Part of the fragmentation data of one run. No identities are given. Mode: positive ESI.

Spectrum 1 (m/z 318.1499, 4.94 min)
data = [
    (111.048, 13),
    (113.062, 9),
    (129.061, 12),
    (181.132, 9),
    (205.158, 12),
    (207.174, 10),
    (255.247, 10),
    (280.269, 9),
    (316.297, 14),
    (318.147, 100)
]

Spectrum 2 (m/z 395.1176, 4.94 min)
data = [
    (103.036, 39),
    (145.067, 39),
    (163.110, 39),
    (173.110, 38),
    (196.028, 38),
    (217.200, 39),
    (254.160, 43),
    (298.275, 100),
    (365.056, 75),
    (380.089, 48)
]

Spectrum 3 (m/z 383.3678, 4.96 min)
data = [
    (120.103, 5),
    (124.088, 6),
    (141.046, 6),
    (155.105, 5),
    (239.165, 5),
    (289.155, 6),
    (311.164, 6),
    (338.306, 16),
    (339.304, 5),
    (383.362, 100)
]

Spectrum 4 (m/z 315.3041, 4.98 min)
data = [
    (105.033, 5),
    (149.060, 12),
    (245.224, 7),
    (254.248, 100),
    (255.252, 18),
    (256.255, 6),
    (280.264, 22),
    (298.274, 36),
    (299.277, 6),
    (315.300, 74)
]

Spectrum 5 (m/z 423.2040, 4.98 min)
data = [
    (116.967, 8),
    (121.043, 10),
    (123.122, 8),
    (133.101, 8),
    (134.098, 8),
    (235.133, 9),
    (407.302, 11),
    (421.131, 11),
    (421.268, 15),
    (423.200, 100)
]

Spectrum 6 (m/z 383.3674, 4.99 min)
data = [
    (95.052, 38),
    (105.071, 38),
    (123.118, 39),
    (165.950, 38),
    (181.127, 41),
    (187.116, 36),
    (201.169, 44),
    (251.127, 36),
    (305.256, 38),
    (338.307, 100)
]

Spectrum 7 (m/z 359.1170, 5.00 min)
data = [
    (163.075, 11),
    (225.052, 6),
    (253.046, 8),
    (254.061, 6),
    (283.062, 7),
    (299.054, 12),
    (311.059, 6),
    (327.050, 13),
    (328.058, 11),
    (359.113, 100)
]

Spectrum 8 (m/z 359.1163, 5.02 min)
data = [
    (163.075, 29),
    (164.078, 12),
    (242.054, 11),
    (254.058, 13),
    (270.052, 11),
    (271.059, 10),
    (282.053, 15),
    (299.058, 11),
    (300.062, 11),
    (359.113, 100)
]

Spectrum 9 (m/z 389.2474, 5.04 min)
data = [
    (160.097, 46),
    (167.109, 20),
    (255.061, 20),
    (261.217, 20),
    (269.042, 19),
    (273.039, 22),
    (316.061, 22),
    (331.080, 22),
    (371.236, 41),
    (389.243, 100)
]

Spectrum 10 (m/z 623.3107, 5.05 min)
data = [
    (133.091, 5),
    (195.116, 6),
    (209.079, 7),
    (227.128, 8),
    (302.691, 6),
    (343.199, 5),
    (351.948, 6),
    (359.236, 5),
    (621.424, 14),
    (623.306, 100)
]

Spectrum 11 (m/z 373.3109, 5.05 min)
data = [
    (254.248, 100),
    (255.252, 20),
    (327.302, 4),
    (373.306, 50)
]

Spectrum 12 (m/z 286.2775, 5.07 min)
data = [
    (113.060, 3),
    (233.228, 5),
    (238.252, 15),
    (250.254, 10),
    (251.259, 3),
    (268.264, 100),
    (269.268, 20)
]

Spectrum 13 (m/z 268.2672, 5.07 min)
data = [
    (94.039, 6),
    (130.051, 28),
    (210.199, 8),
    (216.120, 7),
    (217.188, 6),
    (220.113, 6),
    (238.255, 9),
    (239.252, 10),
    (250.247, 11),
    (268.264, 100)
]

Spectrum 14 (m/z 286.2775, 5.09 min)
data = [
    (109.099, 9),
    (130.126, 9),
    (155.107, 14),
    (169.123, 9),
    (238.256, 11),
    (250.257, 10),
    (268.263, 100),
    (269.262, 19),
    (270.272, 10),
    (284.297, 6)
]

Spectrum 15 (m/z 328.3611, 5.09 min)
data = [
    (111.042, 11),
    (179.109, 8),
    (181.153, 10),
    (235.175, 7),
    (237.124, 7),
    (254.250, 28),
    (285.278, 24),
    (291.194, 8),
    (294.078, 8),
    (328.358, 100)
]

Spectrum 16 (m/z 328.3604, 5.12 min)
data = [
    (107.083, 10),
    (159.022, 10),
    (184.114, 10),
    (195.105, 9),
    (268.266, 42),
    (269.270, 16),
    (285.283, 14),
    (293.216, 13),
    (295.222, 11),
    (328.358, 100)
]

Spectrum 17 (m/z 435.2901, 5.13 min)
data = [
    (93.047, 58),
    (119.088, 44),
    (121.040, 63),
    (135.081, 42),
    (233.119, 36),
    (317.056, 48),
    (345.063, 40),
    (347.183, 36),
    (417.273, 100),
    (433.156, 84)
]

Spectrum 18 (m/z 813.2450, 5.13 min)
data = [
    (261.036, 6),
    (395.074, 19),
    (396.086, 7),
    (409.209, 7),
    (409.260, 7),
    (410.098, 9),
    (411.095, 9),
    (413.286, 11),
    (425.120, 100),
    (426.122, 32)
]

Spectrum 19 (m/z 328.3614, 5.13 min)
data = [
    (268.264, 100),
    (269.268, 13),
    (328.357, 12)
]

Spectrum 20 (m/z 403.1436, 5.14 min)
data = [
    (135.045, 3),
    (183.028, 4),
    (259.060, 5),
    (287.056, 4),
    (301.066, 3),
    (315.049, 11),
    (357.064, 4),
    (373.091, 11),
    (388.113, 6),
    (403.139, 100)
]

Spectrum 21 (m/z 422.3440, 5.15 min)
data = [
    (119.085, 12),
    (153.098, 11),
    (166.091, 12),
    (222.126, 10),
    (278.189, 10),
    (287.150, 11),
    (374.179, 12),
    (386.366, 13),
    (420.131, 14),
    (422.339, 100)
]

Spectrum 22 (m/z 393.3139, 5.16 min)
data = [
    (187.976, 5),
    (201.150, 8),
    (231.120, 7),
    (268.259, 6),
    (290.246, 15),
    (335.305, 20),
    (336.306, 5),
    (363.082, 5),
    (391.126, 7),
    (393.310, 100)
]

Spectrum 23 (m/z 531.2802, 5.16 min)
data = [
    (107.081, 11),
    (119.086, 100),
    (133.065, 31),
    (208.183, 10),
    (261.107, 12),
    (263.124, 17),
    (307.120, 14),
    (390.297, 10),
    (397.201, 10),
    (513.327, 11)
]

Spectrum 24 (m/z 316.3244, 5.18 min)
data = [
    (120.104, 2),
    (149.059, 2),
    (240.272, 2),
    (264.275, 2),
    (269.267, 2),
    (270.280, 2),
    (282.281, 4),
    (300.291, 9),
    (314.326, 4),
    (316.321, 100)
]

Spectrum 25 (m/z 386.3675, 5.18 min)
data = [
    (105.068, 6),
    (111.080, 5),
    (171.099, 6),
    (184.152, 5),
    (197.012, 5),
    (227.072, 6),
    (284.234, 6),
    (383.370, 9),
    (384.378, 7),
    (386.364, 100)
]

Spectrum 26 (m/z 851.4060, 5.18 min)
data = [
    (220.148, 8),
    (221.112, 8),
    (316.322, 9),
    (317.209, 8),
    (329.317, 8),
    (331.169, 8),
    (435.287, 9),
    (437.193, 100),
    (438.199, 30),
    (481.037, 8)
]

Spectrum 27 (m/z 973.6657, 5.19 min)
data = [
    (117.071, 8),
    (211.206, 9),
    (227.129, 9),
    (268.263, 100),
    (269.268, 25),
    (371.327, 87),
    (372.329, 38),
    (393.306, 8),
    (437.195, 9),
    (509.335, 7)
]

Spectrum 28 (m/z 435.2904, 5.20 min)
data = [
    (93.041, 13),
    (119.088, 16),
    (121.040, 31),
    (254.138, 7),
    (338.386, 8),
    (417.269, 29),
    (433.147, 22),
    (433.248, 8),
    (433.288, 8),
    (435.285, 100)
]

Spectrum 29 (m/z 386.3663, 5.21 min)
data = [
    (165.052, 65),
    (209.155, 65),
    (242.061, 51),
    (301.037, 55),
    (315.048, 51),
    (343.045, 93),
    (359.079, 93),
    (384.252, 56),
    (384.362, 65),
    (386.368, 100)
]

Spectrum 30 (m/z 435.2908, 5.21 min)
data = [
    (94.051, 3),
    (103.059, 3),
    (121.041, 13),
    (159.115, 4),
    (189.131, 3),
    (417.279, 14),
    (418.277, 5),
    (428.206, 3),
    (433.147, 11),
    (435.285, 100)
]

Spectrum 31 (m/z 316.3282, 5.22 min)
data = [
    (91.058, 26),
    (105.035, 40),
    (106.092, 26),
    (135.118, 24),
    (149.061, 64),
    (157.083, 26),
    (163.077, 100),
    (279.236, 34),
    (281.213, 49),
    (282.218, 31)
]

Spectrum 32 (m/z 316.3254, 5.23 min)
data = [
    (105.033, 5),
    (106.049, 6),
    (106.085, 2),
    (149.060, 6),
    (163.076, 12),
    (164.081, 2),
    (279.229, 3),
    (281.211, 8),
    (282.214, 2),
    (316.321, 100)
]

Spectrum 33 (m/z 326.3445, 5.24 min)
data = [
    (97.101, 5),
    (103.079, 5),
    (123.125, 5),
    (161.128, 7),
    (268.263, 74),
    (285.275, 12),
    (286.290, 6),
    (290.214, 5),
    (309.253, 7),
    (326.341, 100)
]

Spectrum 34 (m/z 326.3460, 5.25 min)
data = [
    (191.074, 3),
    (217.197, 6),
    (235.157, 4),
    (268.264, 41),
    (277.225, 4),
    (285.280, 8),
    (286.284, 7),
    (293.213, 4),
    (308.298, 10),
    (326.342, 100)
]

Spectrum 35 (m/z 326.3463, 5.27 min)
data = [
    (267.267, 8),
    (268.232, 6),
    (268.263, 22),
    (285.281, 6),
    (291.201, 5),
    (293.220, 5),
    (303.278, 6),
    (308.295, 7),
    (324.208, 6),
    (326.342, 100)
]

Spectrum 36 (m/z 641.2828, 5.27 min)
data = [
    (105.071, 17),
    (119.082, 18),
    (129.072, 17),
    (130.074, 12),
    (181.127, 11),
    (199.146, 10),
    (199.168, 25),
    (201.172, 10),
    (341.193, 11),
    (641.279, 100)
]

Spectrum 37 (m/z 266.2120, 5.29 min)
data = [
    (97.061, 9),
    (123.118, 8),
    (135.117, 9),
    (149.111, 8),
    (151.979, 10),
    (214.185, 9),
    (224.125, 10),
    (235.121, 9),
    (241.047, 8),
    (266.209, 100)
]

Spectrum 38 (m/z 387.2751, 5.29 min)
data = [
    (137.021, 8),
    (142.113, 8),
    (226.177, 12),
    (273.039, 11),
    (298.047, 16),
    (313.065, 11),
    (340.055, 13),
    (385.231, 11),
    (385.378, 15),
    (387.271, 100)
]

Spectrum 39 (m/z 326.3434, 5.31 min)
data = [
    (134.058, 6),
    (151.036, 7),
    (221.203, 6),
    (240.104, 5),
    (267.270, 6),
    (268.263, 37),
    (285.277, 15),
    (291.194, 12),
    (324.323, 6),
    (326.343, 100)
]

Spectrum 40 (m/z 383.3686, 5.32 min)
data = [
    (105.071, 52),
    (124.042, 50),
    (234.037, 50),
    (313.164, 50),
    (322.193, 57),
    (338.302, 100),
    (340.264, 54),
    (365.233, 63),
    (381.133, 76),
    (381.264, 85)
]

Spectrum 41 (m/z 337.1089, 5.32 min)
data = [
    (107.050, 2),
    (151.071, 2),
    (166.007, 2),
    (215.142, 3),
    (235.108, 2),
    (235.130, 3),
    (300.250, 2),
    (335.177, 4),
    (335.219, 22),
    (337.106, 100)
]

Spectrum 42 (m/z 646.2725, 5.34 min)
data = [
    (105.034, 6),
    (149.061, 35),
    (150.064, 3),
    (315.123, 13),
    (316.127, 4),
    (332.149, 3),
    (337.106, 100)
]

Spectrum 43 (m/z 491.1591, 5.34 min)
data = [
    (105.034, 19),
    (149.060, 23),
    (160.992, 4),
    (179.001, 4),
    (285.064, 5),
    (334.096, 100),
    (335.098, 11),
    (371.080, 15),
    (475.106, 21),
    (476.111, 6)
]

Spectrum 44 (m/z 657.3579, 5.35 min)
data = [
    (117.092, 11),
    (227.134, 11),
    (233.173, 14),
    (300.292, 11),
    (337.106, 70),
    (338.110, 91),
    (339.109, 100),
    (340.114, 64),
    (344.318, 17),
    (415.231, 16)
]

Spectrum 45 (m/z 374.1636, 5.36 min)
data = [
    (105.034, 29),
    (149.061, 100),
    (150.063, 13)
]

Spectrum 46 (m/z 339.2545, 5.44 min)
data = [
    (123.117, 6),
    (135.043, 11),
    (141.960, 7),
    (156.097, 6),
    (175.046, 6),
    (211.105, 6),
    (299.121, 6),
    (301.219, 7),
    (337.104, 100),
    (337.235, 9)
]

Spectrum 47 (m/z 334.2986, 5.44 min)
data = [
    (105.035, 47),
    (106.039, 8),
    (149.060, 100),
    (150.063, 28),
    (179.145, 10),
    (221.222, 10),
    (245.228, 15),
    (263.240, 13),
    (281.246, 15),
    (300.270, 8)
]

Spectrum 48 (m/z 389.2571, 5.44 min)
data = [
    (135.081, 22),
    (191.107, 100),
    (192.108, 22),
    (217.052, 19),
    (227.128, 16),
    (237.149, 53),
    (245.141, 17),
    (254.247, 55),
    (270.050, 25),
    (341.129, 42)
]

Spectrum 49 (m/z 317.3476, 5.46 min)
data = [
    (91.054, 5),
    (105.035, 24),
    (115.958, 5),
    (149.060, 100),
    (150.061, 12),
    (159.981, 5),
    (245.234, 6),
    (246.234, 6),
    (257.214, 7),
    (297.247, 7)
]

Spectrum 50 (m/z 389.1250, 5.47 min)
data = [
    (191.106, 11),
    (237.150, 9),
    (254.248, 31),
    (255.246, 12),
    (270.049, 9),
    (288.063, 10),
    (331.081, 14),
    (341.130, 9),
    (359.138, 11),
    (389.123, 100)
]

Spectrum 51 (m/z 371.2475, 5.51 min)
data = [
    (125.096, 10),
    (127.112, 22),
    (128.111, 8),
    (135.080, 8),
    (171.101, 25),
    (189.112, 25),
    (227.128, 16),
    (228.129, 8),
    (268.266, 17),
    (371.244, 100)
]

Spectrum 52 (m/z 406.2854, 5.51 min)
data = [
    (125.101, 9),
    (165.094, 10),
    (201.149, 24),
    (227.130, 41),
    (245.139, 18),
    (263.100, 10),
    (320.140, 10),
    (371.242, 100),
    (372.245, 28),
    (404.137, 9)
]

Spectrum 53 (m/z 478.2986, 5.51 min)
data = [
    (94.068, 10),
    (109.105, 8),
    (156.073, 8),
    (183.077, 11),
    (269.171, 9),
    (302.165, 10),
    (316.282, 11),
    (337.274, 100),
    (338.280, 20),
    (339.275, 10)
]

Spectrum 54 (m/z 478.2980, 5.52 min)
data = [
    (137.096, 8),
    (209.139, 8),
    (231.138, 12),
    (283.115, 8),
    (337.274, 100),
    (338.274, 29),
    (435.299, 9),
    (463.314, 11),
    (475.316, 9),
    (478.294, 13)
]

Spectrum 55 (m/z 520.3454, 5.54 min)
data = [
    (105.033, 8),
    (125.000, 17),
    (149.060, 13),
    (184.074, 100),
    (185.075, 12),
    (193.085, 8),
    (321.181, 8),
    (517.276, 9),
    (518.324, 7),
    (520.339, 67)
]

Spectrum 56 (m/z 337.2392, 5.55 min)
data = [
    (115.069, 12),
    (126.098, 13),
    (189.133, 11),
    (229.162, 12),
    (236.097, 11),
    (248.195, 11),
    (264.244, 11),
    (282.255, 18),
    (317.244, 11),
    (337.236, 100)
]

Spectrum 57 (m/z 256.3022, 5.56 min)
data = [
    (97.065, 4),
    (151.110, 7),
    (155.113, 4),
    (163.076, 6),
    (188.942, 4),
    (193.192, 10),
    (203.179, 9),
    (219.173, 7),
    (221.192, 6),
    (256.300, 100)
]

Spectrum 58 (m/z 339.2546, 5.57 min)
data = [
    (91.060, 6),
    (99.043, 6),
    (119.096, 6),
    (121.106, 7),
    (163.078, 10),
    (197.106, 6),
    (230.096, 6),
    (337.103, 100),
    (337.232, 12),
    (339.250, 80)
]

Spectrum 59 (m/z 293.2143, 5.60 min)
data = [
    (149.098, 9),
    (151.113, 36),
    (177.129, 8),
    (179.108, 8),
    (229.195, 12),
    (259.207, 7),
    (275.202, 13),
    (277.217, 8),
    (291.193, 23),
    (293.212, 100)
]

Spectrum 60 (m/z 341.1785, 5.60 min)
data = [
    (91.053, 14),
    (105.035, 16),
    (105.069, 18),
    (133.064, 21),
    (135.080, 16),
    (173.098, 16),
    (191.106, 100),
    (192.109, 16),
    (325.144, 22),
    (341.174, 19)
]

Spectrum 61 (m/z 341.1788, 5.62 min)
data = [
    (105.033, 16),
    (107.052, 14),
    (133.066, 16),
    (135.080, 19),
    (163.076, 23),
    (173.096, 20),
    (191.107, 100),
    (325.144, 20),
    (339.244, 16),
    (341.174, 18)
]

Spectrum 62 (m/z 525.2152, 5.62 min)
data = [
    (119.086, 33),
    (199.171, 100),
    (221.111, 34),
    (227.171, 41),
    (232.133, 39),
    (263.038, 33),
    (419.211, 37),
    (467.307, 32),
    (469.279, 34),
    (523.311, 48)
]

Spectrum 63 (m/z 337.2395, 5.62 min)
data = [
    (127.071, 40),
    (165.160, 47),
    (186.130, 51),
    (192.114, 55),
    (205.082, 49),
    (234.155, 43),
    (319.038, 49),
    (321.269, 51),
    (335.220, 100),
    (335.269, 47)
]

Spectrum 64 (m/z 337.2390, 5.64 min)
data = [
    (123.116, 70),
    (129.974, 73),
    (221.156, 67),
    (229.120, 82),
    (231.168, 67),
    (253.176, 67),
    (275.206, 67),
    (280.236, 82),
    (335.214, 100),
    (335.223, 88)
]

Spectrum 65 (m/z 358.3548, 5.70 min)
data = [
    (163.076, 5),
    (296.296, 100),
    (297.298, 22),
    (298.301, 4),
    (356.354, 4),
    (356.388, 5)
]

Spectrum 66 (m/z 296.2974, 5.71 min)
data = [
    (95.086, 6),
    (151.142, 6),
    (170.118, 6),
    (173.139, 8),
    (244.206, 7),
    (248.008, 7),
    (257.247, 16),
    (261.234, 8),
    (277.220, 12),
    (296.294, 100)
]

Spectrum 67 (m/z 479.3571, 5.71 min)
data = [
    (125.053, 10),
    (147.066, 9),
    (149.988, 9),
    (296.296, 100),
    (297.299, 36),
    (300.268, 14),
    (436.138, 11),
    (459.750, 9),
    (477.267, 10),
    (479.352, 95)
]

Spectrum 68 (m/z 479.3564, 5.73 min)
data = [
    (99.054, 19),
    (116.085, 11),
    (201.122, 18),
    (241.038, 11),
    (285.153, 15),
    (296.295, 81),
    (297.298, 18),
    (409.986, 11),
    (477.236, 12),
    (479.350, 100)
]

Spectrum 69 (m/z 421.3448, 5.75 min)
data = [
    (126.053, 7),
    (192.109, 3),
    (318.275, 11),
    (319.278, 4),
    (363.333, 7),
    (364.337, 4),
    (385.261, 4),
    (418.365, 3),
    (419.328, 3),
    (421.341, 100)
]

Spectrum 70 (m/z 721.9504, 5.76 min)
data = [
    (227.201, 100),
    (228.202, 31),
    (421.341, 13),
    (488.296, 12),
    (710.963, 17),
    (713.935, 19),
    (719.410, 16),
    (719.468, 51),
    (719.964, 56),
    (721.944, 77)
]

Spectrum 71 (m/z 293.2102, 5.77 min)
data = [
    (105.071, 34),
    (109.103, 55),
    (161.063, 38),
    (163.077, 34),
    (179.104, 35),
    (179.999, 34),
    (257.212, 34),
    (258.218, 34),
    (275.200, 100),
    (291.195, 91)
]

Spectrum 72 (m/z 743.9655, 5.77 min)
data = [
    (111.045, 9),
    (133.087, 22),
    (227.200, 100),
    (228.204, 27),
    (291.203, 8),
    (732.964, 11),
    (733.469, 11),
    (741.479, 40),
    (741.981, 31),
    (743.958, 47)
]

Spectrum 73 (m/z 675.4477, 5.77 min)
data = [
    (177.093, 19),
    (227.201, 100),
    (337.104, 27),
    (362.204, 13),
    (365.143, 26),
    (365.224, 16),
    (452.252, 14),
    (667.422, 18),
    (669.416, 13),
    (672.418, 20)
]

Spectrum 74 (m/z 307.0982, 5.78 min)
data = [
    (105.033, 15),
    (153.090, 19),
    (163.076, 54),
    (165.091, 17),
    (179.107, 19),
    (245.191, 21),
    (273.187, 17),
    (291.195, 62),
    (292.202, 26),
    (307.095, 100)
]

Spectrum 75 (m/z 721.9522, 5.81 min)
data = [
    (133.086, 14),
    (227.201, 100),
    (228.200, 20),
    (680.380, 11),
    (710.952, 17),
    (711.462, 14),
    (719.463, 48),
    (719.973, 27),
    (720.389, 8),
    (721.948, 39)
]

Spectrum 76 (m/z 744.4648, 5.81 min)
data = [
    (133.085, 20),
    (227.127, 16),
    (227.201, 100),
    (228.202, 29),
    (415.235, 15),
    (732.963, 16),
    (733.975, 12),
    (741.479, 37),
    (741.982, 35),
    (744.454, 74)
]

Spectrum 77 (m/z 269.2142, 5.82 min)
data = [
    (95.088, 5),
    (109.103, 5),
    (141.128, 11),
    (151.147, 6),
    (183.140, 21),
    (223.207, 100),
    (224.209, 13),
    (225.211, 5),
    (251.206, 5),
    (267.157, 7)
]

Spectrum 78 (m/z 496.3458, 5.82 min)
data = [
    (93.070, 4),
    (104.108, 22),
    (105.107, 4),
    (125.001, 19),
    (157.118, 4),
    (163.107, 4),
    (179.086, 4),
    (184.074, 23),
    (478.324, 7),
    (496.340, 100)
]

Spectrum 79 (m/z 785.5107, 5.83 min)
data = [
    (227.126, 8),
    (227.202, 100),
    (228.200, 9),
    (243.120, 11),
    (261.135, 7),
    (481.259, 7),
    (636.371, 15),
    (781.438, 8),
    (783.924, 10),
    (785.511, 36)
]

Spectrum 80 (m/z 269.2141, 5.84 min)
data = [
    (123.118, 9),
    (141.128, 21),
    (142.130, 7),
    (143.075, 6),
    (183.138, 18),
    (223.206, 100),
    (224.210, 20),
    (235.205, 9),
    (251.124, 8),
    (251.203, 8)
]

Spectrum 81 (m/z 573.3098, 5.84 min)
data = [
    (155.010, 21),
    (227.167, 13),
    (227.201, 23),
    (242.160, 12),
    (313.275, 100),
    (314.279, 28),
    (327.194, 15),
    (537.281, 27),
    (555.300, 24),
    (556.303, 14)
]

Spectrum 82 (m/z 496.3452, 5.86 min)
data = [
    (104.108, 13),
    (105.070, 5),
    (125.000, 8),
    (184.075, 24),
    (185.081, 5),
    (227.203, 12),
    (478.322, 6),
    (479.328, 5),
    (488.368, 6),
    (496.338, 100)
]

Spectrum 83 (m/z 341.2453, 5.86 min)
data = [
    (120.088, 13),
    (121.101, 13),
    (125.058, 13),
    (138.090, 21),
    (163.077, 67),
    (211.061, 13),
    (247.238, 16),
    (296.296, 100),
    (297.293, 19),
    (305.250, 14)
]

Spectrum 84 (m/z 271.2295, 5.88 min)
data = [
    (99.081, 34),
    (122.107, 34),
    (123.118, 100),
    (147.115, 77),
    (155.140, 52),
    (180.080, 68),
    (207.210, 45),
    (217.194, 58),
    (253.218, 86),
    (271.231, 64)
]

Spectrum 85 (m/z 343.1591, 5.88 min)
data = [
    (105.034, 64),
    (154.065, 5),
    (163.076, 100),
    (164.079, 17),
    (231.234, 4),
    (246.077, 4),
    (296.294, 20),
    (325.287, 4),
    (341.244, 6),
    (341.353, 47)
]

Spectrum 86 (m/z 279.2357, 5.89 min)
data = [
    (95.087, 23),
    (107.084, 19),
    (109.101, 24),
    (123.117, 21),
    (135.115, 16),
    (137.136, 37),
    (149.131, 18),
    (165.125, 17),
    (209.154, 22),
    (279.232, 100)
]

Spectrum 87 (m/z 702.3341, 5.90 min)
data = [
    (105.034, 22),
    (163.076, 71),
    (164.079, 14),
    (343.154, 24),
    (344.160, 7),
    (365.136, 100),
    (370.372, 3)
]

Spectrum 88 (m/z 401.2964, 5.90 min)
data = [
    (105.034, 17),
    (163.073, 27),
    (187.029, 17),
    (231.141, 18),
    (245.049, 16),
    (254.078, 17),
    (296.297, 100),
    (297.296, 29),
    (330.080, 16),
    (355.146, 19)
]

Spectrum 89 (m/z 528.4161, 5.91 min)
data = [
    (133.085, 28),
    (143.109, 9),
    (177.113, 18),
    (221.140, 13),
    (273.245, 9),
    (309.190, 9),
    (371.229, 11),
    (511.384, 100),
    (512.387, 43),
    (528.409, 87)
]

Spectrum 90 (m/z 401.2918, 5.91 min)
data = [
    (210.104, 5),
    (231.148, 5),
    (249.105, 6),
    (296.298, 10),
    (297.301, 6),
    (329.250, 6),
    (355.144, 5),
    (357.167, 5),
    (399.310, 6),
    (401.289, 100)
]

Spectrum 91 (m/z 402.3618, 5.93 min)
data = [
    (105.071, 7),
    (183.163, 8),
    (272.079, 8),
    (275.091, 8),
    (283.261, 54),
    (285.281, 9),
    (296.292, 11),
    (355.147, 7),
    (380.198, 8),
    (402.358, 100)
]

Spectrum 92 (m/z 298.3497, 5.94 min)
data = [
    (125.130, 9),
    (137.135, 10),
    (164.145, 9),
    (197.140, 10),
    (251.152, 10),
    (257.246, 23),
    (265.142, 9),
    (273.146, 9),
    (279.228, 10),
    (298.348, 100)
]

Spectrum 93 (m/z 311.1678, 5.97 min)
data = [
    (105.069, 4),
    (106.074, 5),
    (118.078, 6),
    (135.045, 100),
    (135.112, 4),
    (136.046, 10),
    (146.071, 5),
    (161.097, 45),
    (162.097, 6),
    (311.167, 13)
]

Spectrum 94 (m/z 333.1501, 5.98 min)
data = [
    (105.035, 8),
    (119.090, 5),
    (149.062, 16),
    (150.062, 8),
    (165.122, 5),
    (187.080, 6),
    (225.186, 6),
    (237.112, 5),
    (291.193, 13),
    (333.147, 100)
]

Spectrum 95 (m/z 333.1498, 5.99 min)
data = [
    (105.031, 8),
    (149.060, 23),
    (150.061, 13),
    (161.092, 7),
    (233.195, 8),
    (291.194, 10),
    (302.670, 9),
    (330.341, 12),
    (331.258, 11),
    (333.146, 100)
]

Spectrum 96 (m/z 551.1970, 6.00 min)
data = [
    (105.034, 24),
    (149.060, 100),
    (150.062, 12),
    (163.072, 10),
    (193.086, 48),
    (194.091, 13),
    (341.107, 12),
    (385.132, 12),
    (545.412, 10),
    (549.263, 10)
]

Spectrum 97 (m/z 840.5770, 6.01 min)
data = [
    (107.085, 44),
    (177.118, 59),
    (191.104, 42),
    (221.138, 45),
    (233.188, 94),
    (277.223, 42),
    (393.197, 44),
    (507.273, 50),
    (823.542, 100),
    (824.551, 56)
]

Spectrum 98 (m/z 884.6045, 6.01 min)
data = [
    (121.066, 9),
    (227.126, 9),
    (228.140, 7),
    (233.190, 15),
    (291.194, 7),
    (367.182, 9),
    (370.365, 14),
    (867.582, 21),
    (872.691, 7),
    (884.593, 100)
]

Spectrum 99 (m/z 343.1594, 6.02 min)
data = [
    (105.034, 53),
    (106.038, 4),
    (163.076, 100),
    (164.080, 10)
]

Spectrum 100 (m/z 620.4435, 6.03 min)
data = [
    (95.087, 4),
    (118.077, 4),
    (121.066, 5),
    (121.103, 4),
    (233.190, 6),
    (265.160, 4),
    (277.210, 4),
    (603.412, 30),
    (604.411, 12),
    (620.437, 100)
]

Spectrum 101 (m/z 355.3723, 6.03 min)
data = [
    (105.036, 10),
    (163.073, 14),
    (185.027, 6),
    (209.119, 7),
    (227.127, 19),
    (263.238, 6),
    (296.226, 5),
    (310.310, 17),
    (311.320, 5),
    (355.370, 100)
]

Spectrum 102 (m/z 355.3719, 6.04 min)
data = [
    (105.034, 24),
    (135.041, 4),
    (163.076, 19),
    (227.128, 16),
    (310.308, 24),
    (311.312, 11),
    (331.198, 8),
    (335.168, 5),
    (353.354, 7),
    (355.368, 100)
]

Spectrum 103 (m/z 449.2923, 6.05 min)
data = [
    (105.033, 6),
    (147.069, 3),
    (149.060, 11),
    (163.075, 10),
    (165.094, 3),
    (178.121, 4),
    (205.162, 3),
    (212.091, 3),
    (332.264, 3),
    (449.286, 100)
]

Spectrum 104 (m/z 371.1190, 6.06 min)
data = [
    (105.035, 100),
    (106.037, 20),
    (163.076, 78),
    (164.078, 25),
    (265.010, 9),
    (283.264, 20),
    (295.044, 9),
    (309.098, 11),
    (369.112, 17),
    (371.118, 89)
]

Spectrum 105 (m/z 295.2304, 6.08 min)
data = [
    (105.071, 14),
    (133.099, 16),
    (151.112, 16),
    (161.133, 31),
    (163.148, 18),
    (179.145, 38),
    (235.172, 18),
    (257.246, 14),
    (277.218, 100),
    (278.220, 39)
]

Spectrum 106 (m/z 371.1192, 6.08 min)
data = [
    (105.034, 76),
    (163.076, 100),
    (164.077, 14),
    (253.016, 13),
    (257.018, 11),
    (283.258, 17),
    (284.266, 16),
    (353.268, 13),
    (368.420, 12),
    (369.353, 13)
]

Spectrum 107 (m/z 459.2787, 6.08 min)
data = [
    (135.079, 26),
    (163.076, 16),
    (173.098, 14),
    (191.108, 100),
    (192.113, 15),
    (254.148, 12),
    (309.205, 33),
    (323.167, 28),
    (324.165, 17),
    (414.075, 13)
]

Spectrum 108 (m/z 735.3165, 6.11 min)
data = [
    (241.149, 9),
    (243.164, 17),
    (261.174, 32),
    (269.179, 13),
    (287.191, 23),
    (305.199, 10),
    (313.206, 10),
    (331.216, 36),
    (332.218, 9),
    (735.309, 100)
]

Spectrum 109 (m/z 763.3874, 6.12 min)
data = [
    (146.984, 7),
    (203.044, 4),
    (221.054, 5),
    (297.244, 5),
    (321.144, 7),
    (365.136, 11),
    (421.232, 100),
    (422.236, 22),
    (423.238, 5),
    (667.419, 7)
]

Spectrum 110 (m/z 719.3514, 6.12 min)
data = [
    (105.037, 5),
    (163.076, 6),
    (263.209, 4),
    (289.220, 7),
    (290.220, 4),
    (305.172, 4),
    (365.136, 100),
    (366.139, 26),
    (381.111, 71),
    (382.113, 11)
]

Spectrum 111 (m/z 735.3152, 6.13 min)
data = [
    (243.165, 20),
    (261.173, 20),
    (279.184, 11),
    (287.190, 44),
    (305.200, 14),
    (313.203, 18),
    (331.218, 26),
    (349.223, 11),
    (393.163, 12),
    (735.308, 100)
]

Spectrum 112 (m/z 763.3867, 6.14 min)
data = [
    (297.238, 14),
    (331.212, 13),
    (365.136, 22),
    (377.198, 13),
    (378.199, 13),
    (393.166, 11),
    (421.232, 100),
    (422.235, 31),
    (423.242, 11),
    (423.292, 9)
]

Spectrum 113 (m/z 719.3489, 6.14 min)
data = [
    (97.071, 5),
    (153.133, 5),
    (195.063, 5),
    (224.113, 5),
    (333.220, 5),
    (333.245, 6),
    (365.136, 100),
    (366.140, 36),
    (381.110, 33),
    (521.109, 5)
]

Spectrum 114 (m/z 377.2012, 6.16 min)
data = [
    (129.069, 10),
    (141.053, 9),
    (149.106, 10),
    (199.023, 9),
    (201.166, 12),
    (281.202, 9),
    (288.095, 9),
    (297.240, 100),
    (298.244, 28),
    (299.247, 10)
]

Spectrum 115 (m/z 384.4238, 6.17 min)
data = [
    (95.085, 2),
    (105.073, 2),
    (114.969, 2),
    (261.123, 2),
    (313.252, 3),
    (315.306, 2),
    (322.010, 2),
    (324.321, 8),
    (377.192, 2),
    (384.419, 100)
]

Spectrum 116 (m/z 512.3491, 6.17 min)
data = [
    (133.085, 9),
    (227.200, 100),
    (228.203, 21),
    (439.357, 9),
    (451.315, 10),
    (503.828, 53),
    (504.333, 56),
    (504.831, 19),
    (506.308, 26),
    (506.813, 18)
]

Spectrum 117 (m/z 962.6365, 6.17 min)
data = [
    (133.086, 9),
    (227.200, 91),
    (228.203, 20),
    (253.163, 5),
    (297.239, 7),
    (325.179, 5),
    (945.601, 8),
    (946.604, 7),
    (947.632, 5),
    (962.627, 100)
]

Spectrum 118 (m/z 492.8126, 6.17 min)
data = [
    (227.201, 100),
    (228.206, 8),
    (473.808, 6),
    (481.815, 21),
    (482.314, 8),
    (484.295, 17),
    (484.793, 19),
    (490.329, 16),
    (490.825, 9),
    (492.806, 32)
]

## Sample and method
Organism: Homo sapiens
Acquired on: maXis
Sample: material: skin swab
Data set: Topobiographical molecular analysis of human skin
